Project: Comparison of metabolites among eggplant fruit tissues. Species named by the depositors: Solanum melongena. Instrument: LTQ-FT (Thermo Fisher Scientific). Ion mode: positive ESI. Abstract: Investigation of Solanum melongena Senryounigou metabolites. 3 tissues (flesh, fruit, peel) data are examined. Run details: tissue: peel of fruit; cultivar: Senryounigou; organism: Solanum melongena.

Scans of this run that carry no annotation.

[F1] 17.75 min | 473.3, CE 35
productMz: [163.0, 165.1, 222.1, 223.2, 234.3, 239.2, 293.3, 294.3, 310.3, 311.4, 336.3, 454.3, 455.3, 456.3]
rel_int: [2.6, 6.9, 100.0, 12.2, 8.0, 9.3, 21.9, 3.5, 32.1, 7.1, 4.1, 8.0, 16.5, 4.4]

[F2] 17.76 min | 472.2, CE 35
productMz: [163.1, 165.2, 222.2, 223.2, 234.1, 239.2, 293.3, 294.4, 310.3, 311.2, 336.3, 454.3, 455.3, 456.2]
rel_int: [2.4, 8.9, 100.0, 11.0, 10.9, 8.8, 23.5, 4.0, 35.4, 5.4, 4.0, 8.2, 18.0, 3.6]

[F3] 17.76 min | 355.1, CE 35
productMz: [145.1, 163.1, 164.1]
rel_int: [3.4, 100.0, 3.0]

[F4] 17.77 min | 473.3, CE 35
productMz: [163.2, 165.1, 222.2, 223.2, 234.1, 239.2, 293.3, 294.3, 310.3, 311.3, 336.3, 454.5, 455.3, 456.3]
rel_int: [2.1, 6.5, 100.0, 12.4, 8.3, 8.4, 24.0, 3.9, 33.9, 7.1, 3.8, 10.6, 14.6, 4.6]

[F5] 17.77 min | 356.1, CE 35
productMz: [145.1, 163.1, 164.1]
rel_int: [3.3, 100.0, 8.4]

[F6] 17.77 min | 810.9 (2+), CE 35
productMz: [665.8, 666.6, 680.1, 681.1, 722.6, 727.7, 736.6, 737.6, 788.2, 1065.6, 1164.6, 1165.6, 1221.6, 1222.5]
rel_int: [10.4, 8.9, 67.4, 10.3, 19.5, 6.5, 100.0, 17.7, 18.8, 9.3, 19.0, 11.8, 8.3, 6.4]

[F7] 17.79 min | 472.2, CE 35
productMz: [163.1, 165.2, 222.2, 223.2, 234.2, 239.3, 293.4, 294.3, 310.3, 311.3, 336.3, 454.4, 455.3, 456.4]
rel_int: [2.3, 7.3, 100.0, 10.7, 9.0, 10.7, 26.1, 4.6, 40.1, 5.4, 4.2, 9.6, 18.1, 3.4]

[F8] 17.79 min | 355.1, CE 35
productMz: [145.1, 163.1, 164.2]
rel_int: [3.8, 100.0, 3.2]

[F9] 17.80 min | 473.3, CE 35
productMz: [163.2, 165.0, 222.2, 223.2, 234.1, 239.2, 293.3, 294.4, 310.3, 311.3, 336.2, 454.3, 455.3, 456.3]
rel_int: [3.2, 8.2, 100.0, 11.5, 9.7, 10.4, 23.4, 5.4, 41.2, 5.4, 5.4, 7.9, 15.3, 4.7]

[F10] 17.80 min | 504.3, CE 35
productMz: [153.1, 165.2, 222.2, 223.2, 236.2, 250.3, 251.4, 252.2, 253.3, 266.2, 310.4, 486.3, 487.3, 488.4]
rel_int: [5.9, 3.6, 26.9, 3.3, 5.6, 25.2, 8.0, 100.0, 13.8, 5.1, 4.5, 9.8, 26.5, 7.2]

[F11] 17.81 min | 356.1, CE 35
productMz: [145.1, 163.1, 164.1]
rel_int: [2.9, 100.0, 8.1]

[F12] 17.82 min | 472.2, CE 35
productMz: [163.1, 165.2, 222.1, 223.2, 234.2, 239.2, 293.2, 294.4, 310.3, 311.3, 336.4, 454.5, 455.4, 456.4]
rel_int: [3.3, 8.6, 100.0, 10.5, 10.6, 8.7, 26.7, 4.7, 36.1, 5.1, 3.4, 7.1, 13.6, 5.1]

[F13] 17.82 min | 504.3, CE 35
productMz: [153.1, 222.2, 223.2, 236.2, 250.2, 252.2, 253.3, 266.3, 293.3, 310.3, 323.3, 486.4, 487.4, 488.5]
rel_int: [4.9, 23.3, 2.2, 3.3, 7.3, 100.0, 12.7, 3.5, 2.5, 3.8, 2.4, 8.5, 24.9, 6.9]

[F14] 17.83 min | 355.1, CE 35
productMz: [145.2, 163.1, 164.1]
rel_int: [3.3, 100.0, 2.5]

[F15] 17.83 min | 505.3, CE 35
productMz: [153.2, 222.1, 223.3, 236.3, 252.2, 253.2, 266.3, 310.3, 323.2, 486.3, 487.4, 488.3]
rel_int: [3.7, 21.4, 2.6, 3.7, 100.0, 13.5, 3.1, 2.4, 2.6, 8.0, 25.1, 5.9]

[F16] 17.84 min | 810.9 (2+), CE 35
productMz: [666.1, 679.9, 680.5, 722.8, 736.6, 737.5, 788.1, 793.2, 994.5, 1065.5, 1066.7, 1164.5, 1165.6, 1221.6]
rel_int: [18.7, 37.2, 31.2, 22.6, 100.0, 26.0, 16.0, 7.4, 5.9, 7.1, 5.9, 18.7, 12.2, 10.4]

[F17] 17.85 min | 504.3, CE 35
productMz: [153.1, 165.2, 222.2, 223.3, 236.3, 252.2, 253.2, 266.2, 293.3, 310.3, 323.3, 486.3, 487.3, 488.4]
rel_int: [5.0, 3.1, 24.8, 3.4, 4.0, 100.0, 13.2, 3.6, 2.4, 3.1, 2.6, 11.7, 25.0, 5.7]

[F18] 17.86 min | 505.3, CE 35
productMz: [153.1, 165.2, 222.1, 223.1, 236.2, 252.2, 253.1, 266.3, 310.3, 323.3, 486.3, 487.4, 488.4]
rel_int: [4.6, 2.8, 22.6, 3.1, 4.1, 100.0, 15.4, 3.5, 2.5, 2.2, 9.3, 24.8, 7.2]

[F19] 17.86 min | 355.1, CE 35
productMz: [145.1, 163.1, 164.1]
rel_int: [4.0, 100.0, 2.9]

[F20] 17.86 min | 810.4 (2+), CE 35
productMz: [665.9, 666.6, 679.9, 680.6, 723.3, 736.7, 737.5, 788.2, 793.0, 1065.5, 1066.5, 1164.6, 1165.6, 1221.6]
rel_int: [15.0, 8.5, 39.9, 43.2, 10.4, 100.0, 17.9, 21.0, 7.9, 10.3, 7.6, 16.6, 14.2, 10.6]

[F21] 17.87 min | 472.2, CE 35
productMz: [165.2, 220.1, 222.1, 223.3, 234.2, 239.2, 293.4, 310.3, 311.2, 452.5, 453.4, 454.4, 455.3, 456.2]
rel_int: [7.2, 4.2, 100.0, 10.4, 12.1, 9.4, 25.9, 37.3, 7.0, 5.1, 6.7, 14.7, 20.4, 8.5]

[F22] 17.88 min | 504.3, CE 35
productMz: [153.2, 165.1, 221.5, 222.2, 236.2, 252.1, 253.1, 266.2, 293.4, 310.4, 323.4, 486.3, 487.3, 488.3]
rel_int: [5.7, 3.4, 2.7, 26.6, 3.4, 100.0, 12.9, 5.3, 3.3, 3.6, 3.2, 10.1, 23.7, 8.2]

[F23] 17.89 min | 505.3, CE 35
productMz: [153.1, 165.2, 222.1, 223.2, 236.2, 252.2, 253.3, 266.2, 283.3, 293.4, 310.3, 486.3, 487.3, 488.3]
rel_int: [5.1, 3.2, 30.0, 4.3, 4.4, 100.0, 16.2, 6.6, 2.0, 2.1, 2.2, 10.1, 25.3, 8.3]

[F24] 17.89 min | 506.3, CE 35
productMz: [153.1, 165.1, 222.1, 223.3, 236.2, 252.2, 253.2, 254.3, 266.1, 293.4, 310.4, 486.4, 487.3, 488.3]
rel_int: [5.6, 3.1, 30.2, 4.4, 3.5, 100.0, 13.8, 2.1, 5.0, 2.4, 2.7, 9.8, 27.0, 7.3]

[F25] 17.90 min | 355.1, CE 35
productMz: [145.0, 163.0, 164.1]
rel_int: [3.8, 100.0, 2.1]

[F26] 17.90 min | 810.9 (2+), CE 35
productMz: [665.8, 666.6, 680.1, 681.0, 722.6, 727.7, 736.4, 737.2, 788.2, 793.5, 1065.5, 1164.6, 1165.6, 1221.6]
rel_int: [15.0, 15.8, 87.5, 17.0, 23.7, 10.8, 99.5, 100.0, 23.7, 12.7, 14.7, 33.0, 10.6, 13.8]

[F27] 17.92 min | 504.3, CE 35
productMz: [153.2, 165.2, 222.2, 223.2, 236.2, 252.2, 253.1, 266.3, 293.3, 310.3, 323.4, 486.3, 487.3, 488.4]
rel_int: [5.8, 2.6, 37.6, 4.0, 3.5, 100.0, 10.8, 7.0, 3.5, 3.3, 2.1, 10.4, 27.5, 8.5]

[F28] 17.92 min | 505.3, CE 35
productMz: [153.1, 165.1, 222.1, 223.2, 236.3, 252.2, 253.2, 266.3, 293.3, 323.3, 340.3, 486.3, 487.3, 488.4]
rel_int: [6.6, 4.2, 41.0, 5.3, 3.6, 100.0, 12.8, 6.7, 3.6, 2.4, 2.1, 10.2, 29.6, 7.9]

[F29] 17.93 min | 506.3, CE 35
productMz: [153.1, 165.1, 222.2, 223.2, 236.3, 252.2, 253.2, 266.2, 283.3, 293.3, 310.4, 486.3, 487.3, 488.3]
rel_int: [5.0, 4.0, 44.4, 7.0, 3.8, 100.0, 19.5, 7.2, 3.3, 3.5, 2.9, 10.2, 28.9, 10.7]

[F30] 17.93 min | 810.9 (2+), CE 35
productMz: [665.8, 666.6, 680.1, 681.1, 722.7, 736.4, 737.1, 787.9, 788.6, 793.6, 1065.5, 1164.6, 1165.6, 1221.6]
rel_int: [14.5, 15.6, 84.6, 19.8, 23.1, 84.2, 100.0, 14.6, 17.5, 9.9, 10.1, 31.2, 23.9, 11.6]

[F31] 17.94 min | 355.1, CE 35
productMz: [145.0, 163.1, 164.1]
rel_int: [3.2, 100.0, 3.4]

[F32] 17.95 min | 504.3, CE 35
productMz: [153.2, 165.2, 222.1, 223.3, 236.2, 252.1, 253.3, 266.3, 283.3, 293.3, 310.3, 486.3, 487.4, 488.3]
rel_int: [5.9, 3.6, 54.2, 5.7, 4.0, 100.0, 14.3, 9.7, 4.2, 3.8, 4.1, 15.9, 39.6, 7.6]

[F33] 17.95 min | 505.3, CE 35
productMz: [153.1, 165.2, 222.1, 223.2, 236.3, 252.2, 253.2, 266.3, 283.3, 293.3, 310.3, 486.4, 487.4, 488.4]
rel_int: [7.1, 4.1, 53.1, 6.1, 2.7, 100.0, 14.4, 10.2, 3.8, 4.6, 5.1, 14.3, 32.5, 8.1]

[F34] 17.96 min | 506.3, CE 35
productMz: [153.1, 165.1, 222.2, 223.3, 236.2, 252.2, 253.2, 266.2, 283.3, 293.3, 310.4, 486.4, 487.4, 488.4]
rel_int: [4.2, 4.7, 55.3, 6.4, 3.2, 100.0, 14.6, 7.9, 4.0, 4.2, 3.1, 10.3, 29.6, 8.9]

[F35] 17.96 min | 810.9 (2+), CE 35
productMz: [665.9, 666.6, 680.1, 681.1, 722.7, 736.6, 737.5, 788.1, 793.6, 1065.5, 1066.6, 1164.6, 1165.6, 1221.7]
rel_int: [9.3, 9.4, 60.5, 14.5, 18.0, 100.0, 11.2, 19.2, 9.1, 9.4, 6.6, 17.3, 9.5, 9.2]

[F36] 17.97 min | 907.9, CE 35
productMz: [364.5, 672.2, 707.2, 715.5, 748.5, 749.7, 811.8, 816.4, 869.4, 877.8, 885.8, 889.4, 890.3, 891.3]
rel_int: [24.4, 24.0, 29.0, 41.4, 24.0, 37.2, 25.0, 28.6, 38.8, 28.1, 41.2, 100.0, 61.6, 40.6]

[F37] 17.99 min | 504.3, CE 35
productMz: [153.2, 165.2, 222.2, 223.2, 236.2, 252.2, 253.2, 266.2, 283.2, 293.3, 310.3, 486.3, 487.3, 488.4]
rel_int: [4.5, 5.1, 59.1, 7.0, 4.3, 100.0, 12.1, 11.7, 3.0, 5.8, 3.5, 15.5, 36.6, 9.5]

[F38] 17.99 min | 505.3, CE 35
productMz: [153.2, 165.2, 222.2, 223.2, 236.2, 252.2, 253.2, 266.3, 283.2, 293.2, 310.4, 486.3, 487.3, 488.4]
rel_int: [4.7, 4.2, 52.6, 6.1, 4.6, 100.0, 13.0, 8.0, 4.1, 4.3, 3.5, 10.9, 34.8, 8.5]

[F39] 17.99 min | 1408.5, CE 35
productMz: [774.4, 918.2, 936.3, 937.5, 1098.3, 1099.3, 1114.3, 1157.3, 1209.2, 1210.3, 1227.8, 1228.5, 1229.4, 1390.4]
rel_int: [7.4, 16.2, 100.0, 26.0, 21.5, 11.6, 11.6, 18.1, 16.1, 8.0, 9.6, 51.6, 28.0, 29.2]

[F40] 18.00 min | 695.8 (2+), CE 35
productMz: [293.3, 386.5, 387.7, 388.5, 468.9, 614.6, 615.4, 934.2, 936.4]
rel_int: [2.0, 6.3, 45.8, 32.5, 21.8, 100.0, 60.4, 2.3, 4.3]

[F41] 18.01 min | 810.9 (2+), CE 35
productMz: [665.8, 666.5, 679.8, 680.5, 722.4, 723.1, 736.6, 737.6, 788.1, 793.1, 1065.5, 1164.6, 1165.6, 1222.5]
rel_int: [8.5, 10.1, 31.3, 32.2, 10.2, 8.4, 100.0, 22.6, 13.7, 8.3, 6.6, 15.8, 12.5, 6.2]

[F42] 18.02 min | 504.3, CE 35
productMz: [153.2, 165.2, 222.2, 223.4, 236.3, 252.2, 253.2, 266.2, 293.4, 310.3, 340.3, 486.5, 487.4, 488.3]
rel_int: [7.9, 5.2, 53.5, 6.5, 3.4, 100.0, 16.7, 7.6, 5.3, 5.8, 3.9, 12.7, 32.1, 8.7]

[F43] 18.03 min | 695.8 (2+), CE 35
productMz: [293.2, 386.7, 387.9, 388.8, 468.6, 469.4, 541.9, 612.9, 613.9, 614.8, 615.4, 934.0, 936.2, 937.3]
rel_int: [2.2, 8.4, 100.0, 7.1, 18.0, 7.2, 3.8, 2.4, 8.5, 95.1, 81.1, 2.4, 6.1, 3.2]

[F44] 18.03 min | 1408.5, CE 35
productMz: [774.4, 918.4, 919.4, 936.3, 937.4, 1098.4, 1099.4, 1157.3, 1209.3, 1210.3, 1228.3, 1229.3, 1372.4, 1390.4]
rel_int: [11.5, 26.6, 11.0, 100.0, 36.1, 33.3, 12.9, 18.4, 29.3, 12.9, 89.9, 33.9, 11.0, 35.6]

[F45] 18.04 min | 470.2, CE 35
productMz: [354.1, 371.2, 372.3, 381.2, 382.3, 394.3, 395.2, 399.3, 412.2, 451.3, 452.3, 453.3, 454.3, 461.9]
rel_int: [16.1, 57.2, 10.5, 21.2, 10.7, 7.2, 6.2, 13.1, 9.3, 12.3, 58.7, 100.0, 29.2, 7.3]

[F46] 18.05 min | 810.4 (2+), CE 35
productMz: [666.1, 680.1, 681.1, 722.4, 723.0, 736.3, 737.1, 788.2, 793.5, 1065.5, 1066.5, 1164.6, 1165.6, 1221.6]
rel_int: [27.5, 95.9, 18.2, 12.0, 14.1, 82.6, 100.0, 29.1, 13.7, 11.7, 9.9, 27.4, 21.6, 12.8]

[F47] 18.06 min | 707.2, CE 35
productMz: [277.1, 295.2, 323.1, 324.1, 497.1, 514.1, 514.9, 689.3]
rel_int: [2.3, 2.5, 100.0, 3.0, 10.4, 3.1, 17.7, 2.5]

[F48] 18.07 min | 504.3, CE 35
productMz: [153.1, 165.2, 222.1, 223.2, 236.3, 252.2, 253.3, 266.3, 293.3, 310.3, 340.3, 486.4, 487.4, 488.4]
rel_int: [4.0, 3.9, 39.5, 6.2, 4.5, 100.0, 12.9, 6.6, 4.7, 7.6, 3.3, 11.5, 29.5, 7.7]

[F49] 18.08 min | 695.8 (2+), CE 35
productMz: [386.6, 387.9, 388.8, 467.8, 468.7, 469.3, 612.7, 613.8, 614.7, 615.4, 936.2, 937.2, 1096.3, 1097.4]
rel_int: [4.9, 85.8, 6.7, 2.6, 21.3, 6.2, 2.9, 14.1, 100.0, 74.5, 4.0, 3.7, 2.3, 2.4]

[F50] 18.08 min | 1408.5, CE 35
productMz: [774.2, 918.3, 935.8, 936.4, 937.4, 1098.3, 1157.2, 1209.2, 1210.3, 1228.4, 1229.5, 1374.4, 1388.4, 1390.5]
rel_int: [14.8, 24.7, 11.6, 76.9, 32.2, 23.0, 12.4, 29.2, 20.1, 100.0, 25.7, 9.1, 10.1, 26.6]

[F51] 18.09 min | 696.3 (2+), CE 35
productMz: [386.7, 387.8, 388.4, 467.7, 468.7, 469.4, 613.8, 615.0, 615.9]
rel_int: [3.6, 31.3, 23.3, 2.7, 8.8, 8.1, 9.1, 100.0, 15.7]

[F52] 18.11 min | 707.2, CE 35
productMz: [295.2, 323.1, 497.1, 514.8, 689.4]
rel_int: [2.4, 100.0, 12.5, 20.3, 2.1]

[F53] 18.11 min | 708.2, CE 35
productMz: [295.1, 323.1, 324.1, 497.1, 498.2, 514.8, 515.8, 627.5]
rel_int: [2.3, 100.0, 17.9, 15.1, 3.5, 27.3, 5.5, 3.4]

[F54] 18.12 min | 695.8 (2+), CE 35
productMz: [293.3, 386.7, 387.7, 388.4, 467.7, 468.8, 612.9, 614.2, 615.0, 615.7, 934.2, 936.4, 1096.5, 1097.4]
rel_int: [2.9, 8.0, 41.0, 26.8, 3.8, 18.8, 4.9, 32.3, 100.0, 15.5, 2.3, 4.4, 4.1, 2.3]

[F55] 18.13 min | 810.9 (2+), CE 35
productMz: [666.2, 680.1, 681.1, 722.7, 736.6, 737.7, 788.2, 793.5, 994.5, 1065.5, 1164.5, 1165.5, 1221.6, 1222.7]
rel_int: [14.7, 65.6, 13.5, 16.3, 100.0, 26.7, 18.8, 7.4, 6.4, 9.6, 17.4, 11.9, 9.6, 8.3]

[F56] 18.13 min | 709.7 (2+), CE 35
productMz: [293.1, 323.1, 324.1, 325.2, 401.7, 402.5, 482.7, 515.9, 627.8, 628.9, 629.9, 802.3, 803.3, 964.3]
rel_int: [9.5, 23.8, 24.0, 10.5, 18.8, 11.3, 9.4, 9.9, 17.2, 100.0, 21.8, 19.5, 9.2, 11.4]

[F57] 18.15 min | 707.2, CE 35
productMz: [295.2, 323.1, 497.1, 514.8, 689.3]
rel_int: [3.1, 100.0, 16.5, 25.1, 4.1]

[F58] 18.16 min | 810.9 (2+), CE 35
productMz: [666.1, 679.8, 680.5, 722.7, 727.7, 736.4, 737.1, 787.8, 788.6, 1065.5, 1066.5, 1164.6, 1165.6, 1221.5]
rel_int: [33.6, 57.2, 77.0, 28.7, 12.1, 100.0, 99.4, 12.4, 25.6, 20.6, 11.2, 34.0, 21.3, 14.6]

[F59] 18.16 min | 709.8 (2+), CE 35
productMz: [293.1, 323.1, 324.1, 325.2, 401.9, 482.7, 498.1, 514.8, 515.8, 627.8, 628.9, 630.0, 802.3, 964.3]
rel_int: [9.4, 42.5, 47.0, 9.5, 34.0, 8.0, 12.8, 10.8, 20.3, 14.4, 100.0, 9.6, 17.5, 13.0]

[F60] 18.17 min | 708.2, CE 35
productMz: [323.1, 324.2, 497.1, 498.1, 514.2, 514.9, 515.9, 627.6, 689.3]
rel_int: [100.0, 15.5, 18.0, 4.1, 3.8, 33.7, 6.6, 2.7, 2.4]
